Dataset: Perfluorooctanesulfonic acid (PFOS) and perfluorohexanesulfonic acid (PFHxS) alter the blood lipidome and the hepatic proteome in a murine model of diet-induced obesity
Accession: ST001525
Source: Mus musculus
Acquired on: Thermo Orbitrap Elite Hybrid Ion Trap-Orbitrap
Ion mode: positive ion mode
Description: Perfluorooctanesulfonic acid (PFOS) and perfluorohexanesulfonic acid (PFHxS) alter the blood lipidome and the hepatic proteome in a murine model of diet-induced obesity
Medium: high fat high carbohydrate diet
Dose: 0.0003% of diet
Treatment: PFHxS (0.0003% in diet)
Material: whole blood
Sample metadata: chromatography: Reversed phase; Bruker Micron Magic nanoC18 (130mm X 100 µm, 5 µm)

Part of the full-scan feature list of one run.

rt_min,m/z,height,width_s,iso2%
33.78,356.220,1.5e3,65,-
33.78,358.049,1.1e3,90,-
33.78,383.026,1.0e3,15,-
33.82,379.209,2.7e3,110,-
33.82,427.282,2.5e3,180,-
33.82,473.251,2.3e3,108,-
33.82,362.085,1.8e3,22,-
33.82,379.263,1.5e3,144,-
33.82,405.188,1.3e3,82,-
33.86,459.271,4.9e3,140,-
33.86,477.282,4.7e3,84,-
33.86,365.193,4.0e3,106,-
33.86,425.215,3.6e3,102,-
33.86,352.267,2.3e3,60,-
33.86,433.219,1.5e3,112,-
33.86,379.246,1.4e3,180,-
33.86,505.313,1.4e3,139,-
33.86,369.240,1.4e3,160,-
33.86,403.283,1.4e3,174,-
33.86,383.219,1.2e3,107,-
33.86,393.101,1.0e3,51,-
33.86,458.099,9.2e2,25,-
33.86,365.247,8.6e2,36,-
33.91,359.218,1.2e4,90,-
33.91,415.069,6.1e3,123,-
33.91,361.198,5.3e3,88,-
33.91,385.235,5.0e3,73,-
33.91,415.087,3.8e3,78,-
33.91,417.225,3.6e3,96,-
33.91,438.197,3.4e3,117,-
33.91,490.088,3.4e3,174,-
33.91,457.256,3.0e3,121,-
33.91,431.240,2.6e3,112,-
33.91,375.178,2.1e3,68,-
33.91,403.209,1.5e3,127,-
33.91,432.129,1.5e3,105,-
33.91,501.107,1.3e3,116,-
33.91,383.168,1.2e3,37,-
33.91,447.345,1.0e3,70,-
33.91,385.199,9.8e2,20,-
